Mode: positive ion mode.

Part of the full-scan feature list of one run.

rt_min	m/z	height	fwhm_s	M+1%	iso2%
5.45	459.249	5.5e5	3	18	2
5.45	460.250	9.9e4	3	13	2
5.45	475.221	1.2e5	3	20	7
5.47	413.337	6.5e4	3	21	-
5.49	302.305	3.4e4	3	19	-
5.51	214.918	9.0e5	1	-	-
5.51	84.959	8.1e5	1	-	-
5.51	344.877	1.6e5	2	-	-
5.51	232.928	8.4e4	1	-	-
5.51	279.096	4.4e4	3	-	-
5.51	298.043	3.1e4	2	-	-
5.53	357.279	3.2e4	3	23	-
5.55	272.203	4.6e4	3	17	-
5.55	272.200	4.1e4	3	19	-
5.61	354.284	8.5e4	3	14	2
5.61	359.239	6.9e4	3	14	3
5.62	337.105	5.7e5	3	13	1
5.62	468.310	1.6e5	3	17	3
5.64	357.279	3.3e4	3	24	-
5.64	263.201	3.2e4	3	-	-
5.74	289.143	1.7e5	3	13	1
5.80	266.641	7.1e4	10	24	-
5.82	255.193	7.7e4	3	12	-
5.84	299.221	2.8e5	3	13	2
5.85	343.245	4.3e4	3	16	3
5.90	494.326	3.7e5	10	20	-
5.91	520.341	1.9e5	3	20	3
5.91	279.647	4.1e4	3	-	-
5.96	482.326	2.0e5	3	18	3
5.99	568.339	4.5e4	3	28	6
5.99	478.294	5.1e4	3	23	-
6.01	214.918	9.0e5	1	-	-
6.01	84.959	8.0e5	1	-	-
6.01	232.928	8.6e4	1	-	-
6.01	195.974	6.5e4	2	-	-
6.01	279.095	4.5e4	3	-	-
6.02	542.324	4.3e5	2	18	-
6.02	544.341	1.7e5	3	21	3
6.02	104.108	1.3e5	5	4	-
6.02	271.660	3.4e4	2	38	-
6.02	520.341	2.5e6	3	23	3
6.02	279.650	4.4e5	3	22	-
6.02	520.573	1.1e5	3	18	-
6.02	604.292	6.5e4	3	26	-
6.02	520.752	3.7e4	3	20	-
6.02	539.313	3.6e4	3	56	-
6.13	508.339	4.0e4	4	22	4
6.16	597.282	3.4e4	4	27	-
6.17	496.344	3.4e6	4	25	3
6.17	518.322	1.0e6	3	18	-
6.17	267.648	5.0e5	3	21	-
6.17	496.567	1.8e5	3	20	-
6.17	580.292	1.2e5	3	24	5
6.17	515.316	9.7e4	3	45	-
6.17	184.074	7.3e4	3	5	-
6.17	496.745	7.0e4	3	23	-
6.17	534.296	5.7e4	3	22	9
6.17	309.625	4.4e4	4	34	-
6.17	496.854	4.3e4	3	52	-
6.17	518.555	4.3e4	3	5	-
6.26	269.210	3.1e5	2	-	-
6.26	546.357	4.9e4	3	27	5
6.26	313.236	6.2e5	2	12	1
6.26	752.514	5.3e4	3	34	8
6.27	357.261	8.4e4	3	15	3
6.27	291.253	4.0e4	2	15	-
6.27	336.310	3.7e4	2	-	-
6.27	454.295	3.1e5	3	17	2
6.27	708.487	1.2e5	3	32	7
6.27	335.280	5.6e4	3	-	-
6.28	309.624	5.1e4	7	30	-
6.28	494.290	5.1e4	3	45	-
6.28	597.283	4.5e4	6	30	9
6.29	664.462	1.4e5	4	30	6
6.29	580.292	2.6e5	5	19	4
6.29	535.295	3.1e4	5	36	-
6.30	268.656	9.6e4	5	-	-
6.30	276.650	8.3e4	6	-	-
6.30	526.303	6.7e4	4	55	-
6.30	669.419	4.3e4	3	31	7
6.31	497.347	5.1e6	4	20	3
6.31	518.322	2.4e6	5	18	-
6.31	496.567	2.0e6	3	15	-
6.31	267.648	1.9e6	5	23	-
6.31	991.670	1.7e6	3	51	11
6.31	762.981	5.8e5	3	79	-
6.31	496.854	5.1e5	3	-	-
6.31	478.330	3.1e5	3	19	-
6.31	497.858	3.1e5	4	-	-
6.31	497.960	2.1e5	3	-	-
6.31	518.555	9.4e4	5	-	-
6.31	515.545	7.1e4	3	-	-
6.31	991.989	6.8e4	2	27	8
6.31	499.211	6.5e4	3	-	-
6.31	356.529	5.9e4	4	55	-
6.31	280.174	5.5e4	4	-	-
6.31	267.943	3.5e4	5	-	-
6.31	515.317	1.8e6	3	50	-
6.31	599.442	7.3e5	3	23	3
6.31	497.749	2.2e5	4	-	-
6.31	507.326	1.9e5	3	54	-
6.31	534.296	1.6e5	5	-	-
6.31	459.248	1.1e5	5	18	3
6.31	498.113	8.5e4	3	-	-
6.31	496.973	8.3e4	3	-	-
6.31	754.990	6.5e4	3	98	-
6.31	524.302	5.5e4	3	38	-
6.31	500.676	3.6e4	3	-	-
6.31	267.946	3.6e4	4	-	-
6.32	625.391	5.1e4	4	28	6
6.32	620.435	1.8e5	5	27	5
6.32	184.074	6.0e4	5	5	-
6.33	496.347	7.6e6	6	-	-
6.33	520.327	5.0e4	5	-	-
6.33	775.985	3.6e4	3	81	-
6.34	528.321	7.7e4	3	44	-
6.34	581.366	5.7e4	3	29	-
6.34	522.356	1.0e6	3	20	-
6.34	576.411	2.7e5	4	24	3
6.35	522.589	4.2e4	3	-	-
6.35	532.387	2.9e5	4	21	-
6.35	544.339	1.5e5	3	19	-
6.35	537.338	7.7e4	4	22	-
6.35	400.341	7.2e4	3	21	-
6.37	488.358	2.1e5	4	22	3
6.37	493.316	1.4e5	4	22	3
6.37	449.289	1.4e5	4	21	3
6.37	444.332	1.0e5	4	20	3
6.37	421.233	3.9e4	3	18	-
6.37	427.306	3.2e4	4	-	-
6.38	472.361	3.2e4	4	-	-
6.38	405.261	1.4e5	4	19	3
6.38	361.235	8.2e4	4	19	3
6.40	125.987	9.7e4	6	-	-
6.43	259.634	4.7e4	3	-	-
6.44	480.311	6.8e5	3	17	-
6.44	502.292	5.6e4	3	21	-
6.44	259.631	4.6e4	3	25	-
6.44	339.288	4.3e4	5	21	-
6.44	475.213	3.8e4	3	-	-
6.44	462.298	3.8e4	3	21	-
6.45	426.359	6.7e4	3	27	-
6.45	520.309	5.4e4	3	48	-
6.46	560.312	1.3e5	4	20	7
6.46	485.265	7.6e4	5	21	-
6.46	544.337	2.4e6	5	19	2
6.46	272.669	8.4e4	4	40	-
6.46	544.576	8.1e4	5	-	-
6.46	322.631	3.6e4	6	33	-
6.47	522.362	5.4e6	5	-	-
6.47	523.361	3.1e6	4	14	2
6.47	280.657	1.3e6	4	21	-
6.47	522.589	6.5e5	3	18	-
6.47	541.332	4.2e5	3	51	-
6.47	522.768	2.4e5	3	-	-
6.47	522.883	1.8e5	3	-	-
6.47	606.307	1.5e5	5	23	4
6.47	523.885	1.2e5	3	-	-
6.47	523.777	9.7e4	3	-	-
6.47	524.026	7.2e4	3	-	-
6.47	625.455	5.4e4	3	27	-
6.47	802.002	5.1e4	3	85	-
6.47	524.160	3.6e4	3	-	-
6.47	289.654	3.2e4	5	30	-
6.47	438.298	1.4e6	4	17	3
6.47	504.345	1.4e5	4	22	-
6.47	499.302	1.1e5	3	51	-
6.47	238.627	5.8e4	4	21	-
6.48	460.281	8.2e4	4	18	-
6.48	438.511	6.9e4	3	9	-
6.48	482.362	4.5e5	4	19	2
6.48	520.319	5.1e4	3	50	-
6.48	433.202	3.4e4	4	19	-
6.49	260.658	4.0e4	4	25	-
6.49	480.346	1.1e6	1	17	-
6.49	480.568	4.4e4	3	8	-
6.50	502.327	1.1e5	3	20	-
6.50	259.651	8.1e4	2	26	-
6.51	214.918	8.5e5	1	-	-
6.51	84.959	7.9e5	1	-	-
6.51	279.094	4.5e4	1	-	-
6.53	104.108	1.3e5	21	4	-
6.55	383.204	2.0e5	3	14	2
6.57	510.356	1.1e5	5	21	-
6.59	524.298	7.4e4	7	23	4
6.62	464.315	9.6e5	4	16	3
6.62	464.534	3.8e4	4	4	-
6.62	251.636	3.8e4	5	11	6
6.62	486.297	4.7e4	4	20	-
6.62	530.359	4.5e4	3	21	-
6.62	459.218	3.9e4	4	19	7
6.63	508.378	3.7e5	3	21	-
6.63	273.663	5.4e4	3	27	-
6.64	506.362	1.0e5	4	21	-
6.64	548.371	9.1e4	3	25	4
6.64	368.352	3.7e4	3	29	4
6.67	510.355	3.0e5	3	20	3
6.67	274.656	3.6e4	4	-	-
6.70	371.276	7.8e4	4	17	-
6.70	349.295	4.6e4	3	-	-
6.70	327.252	5.3e5	4	13	1
6.70	283.227	3.1e5	4	12	1
6.70	305.269	4.7e4	4	16	4
6.70	350.325	4.0e4	4	21	3
6.72	464.315	8.7e5	4	16	-
6.72	251.636	3.4e4	5	-	-
6.72	464.535	3.4e4	4	4	-
6.72	228.233	3.3e4	4	14	-
6.73	452.315	8.2e4	5	21	4
6.80	125.987	9.0e4	42	-	-
6.85	452.314	5.9e4	4	20	-
6.90	104.107	3.2e4	4	-	-
6.90	524.372	2.4e5	3	20	3
7.00	425.215	2.5e5	3	15	2
7.01	214.918	8.7e5	1	-	-
7.01	84.959	7.0e5	1	-	-
7.02	482.326	3.3e5	4	18	2
7.03	504.306	4.1e4	4	19	-
7.05	524.372	3.0e6	4	32	4
7.05	546.353	1.4e6	3	18	2
7.05	104.108	1.2e5	5	4	-
7.05	562.327	4.8e4	3	27	11
7.05	543.347	4.7e4	3	55	-
7.05	281.666	2.6e5	2	-	-
7.05	524.607	1.7e5	4	20	-
7.05	282.164	6.4e4	4	-	-
7.05	524.789	6.4e4	3	31	-
7.05	608.324	5.8e4	4	29	6
7.05	546.593	4.9e4	3	4	-
7.05	524.902	4.4e4	3	53	-
7.05	487.281	4.2e4	3	-	-
7.15	550.388	2.5e5	3	21	4
7.20	341.178	9.2e4	3	18	-
7.20	303.231	3.9e5	3	17	2
7.22	466.549	1.0e5	4	11	-
7.22	735.419	3.5e4	3	38	9
7.22	466.329	2.1e6	4	19	5
7.22	488.312	1.9e5	3	18	6
7.22	252.640	4.5e4	4	-	-
7.22	466.721	3.3e4	3	13	-
7.24	530.359	5.6e4	3	21	-
7.24	508.376	1.9e5	3	20	-
7.24	532.379	7.8e4	6	21	-
7.25	510.391	1.3e5	4	22	3
7.26	526.314	1.4e5	9	20	3
7.27	548.294	3.4e4	10	22	-
7.28	279.233	5.1e4	4	19	-
7.31	492.345	8.2e4	4	-	-
7.42	492.345	9.1e4	4	-	-
7.46	329.250	1.2e6	3	17	2
7.46	367.194	1.5e5	3	19	3
7.46	373.213	1.1e5	3	17	2
7.46	311.236	8.1e4	3	18	-
7.46	385.167	7.9e4	3	20	33
7.51	84.959	7.4e5	1	-	-
7.51	214.090	4.2e4	108	12	-
7.54	237.222	4.8e4	3	-	-
7.55	742.500	2.1e5	1	36	-
7.55	714.469	2.0e5	2	34	7
7.55	307.129	4.3e4	3	15	-
7.56	735.396	4.8e5	3	35	12
7.56	473.193	1.4e5	3	21	4
7.56	719.425	3.5e6	3	49	10
7.56	719.696	1.9e5	3	23	3
7.56	741.403	1.2e5	2	-	-
7.56	719.910	6.7e4	3	22	-
7.56	720.042	4.8e4	2	51	-
7.57	343.196	2.0e5	4	15	2
7.58	717.409	8.9e5	2	34	-
7.58	361.169	2.0e5	4	18	32
7.58	305.566	1.3e5	3	-	-
7.58	327.217	3.8e4	3	29	14
7.58	118.066	3.3e4	6	-	-
7.58	717.678	3.1e4	2	11	-
7.58	305.251	4.8e6	4	26	2
7.58	287.239	6.4e5	3	17	1
7.58	269.227	2.2e5	3	17	-
7.58	221.154	1.1e5	3	12	-
7.58	235.169	5.8e4	3	18	-
7.58	306.572	5.0e4	3	-	-
7.58	733.380	4.4e4	3	42	-
7.59	349.211	3.6e5	4	15	1
7.59	780.551	3.3e5	4	35	-
7.59	725.554	1.7e5	4	35	8
7.59	806.564	1.2e5	4	37	-
7.59	782.563	1.1e5	4	-	-
7.59	808.579	7.7e4	4	-	-
7.59	759.571	4.8e4	42	-	-
7.60	368.424	5.4e4	3	23	3
7.65	331.265	3.9e5	2	17	2
7.67	375.225	8.2e4	2	17	-
7.68	758.567	1.3e5	42	-	-
7.68	704.576	3.7e4	45	-	-
7.68	263.237	1.0e6	3	14	1
7.68	245.227	2.7e5	3	15	-
7.68	782.565	1.9e5	4	27	-
7.68	808.581	1.3e5	4	33	23
7.68	281.247	6.3e4	3	-	-
7.68	804.549	5.2e4	4	38	-
7.68	832.578	4.8e4	4	38	-
7.68	319.195	3.4e4	4	18	-
7.69	780.551	5.6e5	4	35	-
7.69	725.555	3.2e5	4	35	7
7.69	806.564	1.9e5	4	39	-
7.69	337.168	1.9e5	4	17	33
7.69	325.212	7.2e4	3	16	3
7.79	282.222	6.8e4	3	18	-
7.79	512.504	3.5e4	3	32	6
7.81	331.262	3.7e4	3	22	-
7.81	375.227	3.3e4	3	19	-
7.82	339.288	5.0e4	3	21	-
7.84	307.264	1.0e5	3	17	2
7.84	363.182	3.4e4	3	18	31
7.85	198.185	7.6e4	89	12	-
7.87	90.507	4.2e4	24	-	-
7.91	141.984	3.6e4	25	-	-
7.91	139.989	1.0e5	25	-	-
7.97	494.362	1.2e5	4	21	-
7.97	516.342	4.4e4	4	23	-
8.00	333.279	6.2e4	3	20	2
8.01	279.093	5.2e4	23	17	-
8.01	520.375	4.6e4	4	24	6
8.01	377.241	3.9e4	3	-	-
8.02	406.328	2.2e5	5	18	-
8.02	338.342	1.0e5	5	19	3
8.02	488.357	3.4e4	77	-	-
8.14	725.556	7.3e5	3	34	6
8.14	806.564	3.4e5	3	36	-
8.14	697.524	1.2e5	3	33	7
8.14	703.572	1.0e5	45	-	-
8.14	832.578	8.4e4	3	35	-
8.14	754.533	5.6e4	3	33	20
8.14	760.580	4.4e4	47	-	-
8.14	537.339	4.0e4	40	-	-
8.14	265.253	3.9e4	4	18	-
8.14	581.365	3.2e4	16	28	-
8.14	780.551	1.0e6	3	33	-
8.14	782.565	5.1e5	3	28	14
8.14	483.248	2.5e5	3	15	3
8.14	808.582	2.4e5	4	32	16
8.14	461.265	1.4e5	6	16	-
8.14	804.549	1.1e5	3	34	-
8.14	493.313	4.7e4	53	25	-
8.14	449.286	4.6e4	64	22	5
8.14	495.246	3.9e4	3	19	-
8.14	780.832	3.2e4	3	9	-
8.15	405.261	4.0e4	69	-	-
8.15	413.266	3.2e4	9	23	-
8.22	196.171	2.2e5	90	-	-
8.22	284.295	3.6e4	4	18	-
8.42	299.140	6.4e4	3	16	-
8.51	605.436	3.7e4	3	28	-
8.52	561.412	4.3e4	3	28	6
8.53	517.386	4.2e4	4	27	5
8.59	413.266	9.9e5	3	17	2
8.59	391.284	7.5e4	3	21	8
8.59	413.474	4.3e4	3	9	-
8.75	338.342	1.8e5	3	18	2
10.00	279.094	4.3e4	1	-	-
10.50	279.093	4.4e4	1	14	-
10.51	111.091	3.5e4	3	9	-
10.52	125.086	4.2e4	7	-	-
10.52	124.087	6.1e5	6	-	-
10.53	118.121	3.5e4	6	6	-
10.55	102.127	5.0e4	6	7	-
10.58	144.982	1.9e6	2	3	42
10.58	103.956	1.2e6	2	1	43
10.58	147.103	3.7e4	2	-	-
10.58	413.266	3.3e4	3	23	-
10.58	493.313	9.9e4	2	23	3
10.58	449.285	9.0e4	2	21	-
10.58	537.337	8.6e4	2	24	-
10.58	405.261	7.2e4	3	19	3
10.58	581.365	6.5e4	2	28	5
10.58	463.218	5.4e4	2	-	-
10.58	625.389	4.3e4	2	29	-
10.59	261.130	6.0e4	3	-	-
10.59	165.112	4.2e4	2	-	-
10.59	850.552	4.0e5	1	36	8
10.59	876.563	1.5e5	2	37	9
10.59	247.167	1.3e5	1	-	-
10.59	848.536	1.1e5	1	36	-
10.59	349.182	9.9e4	2	12	-
10.59	824.544	6.9e4	2	-	-
10.59	305.157	5.9e4	2	11	-
10.59	727.570	4.4e4	1	-	-
10.59	874.547	3.8e4	2	-	-
10.60	782.565	3.6e6	2	35	-
10.60	808.582	1.3e6	2	38	17
10.60	780.551	9.5e5	1	33	-
10.60	806.564	3.3e5	1	33	-
10.60	804.550	2.3e5	2	41	-
10.60	798.541	1.2e5	1	33	-
10.60	782.851	1.2e5	1	-	-
10.60	725.553	9.3e4	2	39	-
10.60	832.578	8.9e4	2	35	-
10.60	756.548	7.7e4	2	-	-
10.60	766.575	6.3e4	2	28	50
10.60	834.587	5.1e4	2	30	-
10.60	830.564	5.0e4	2	41	-
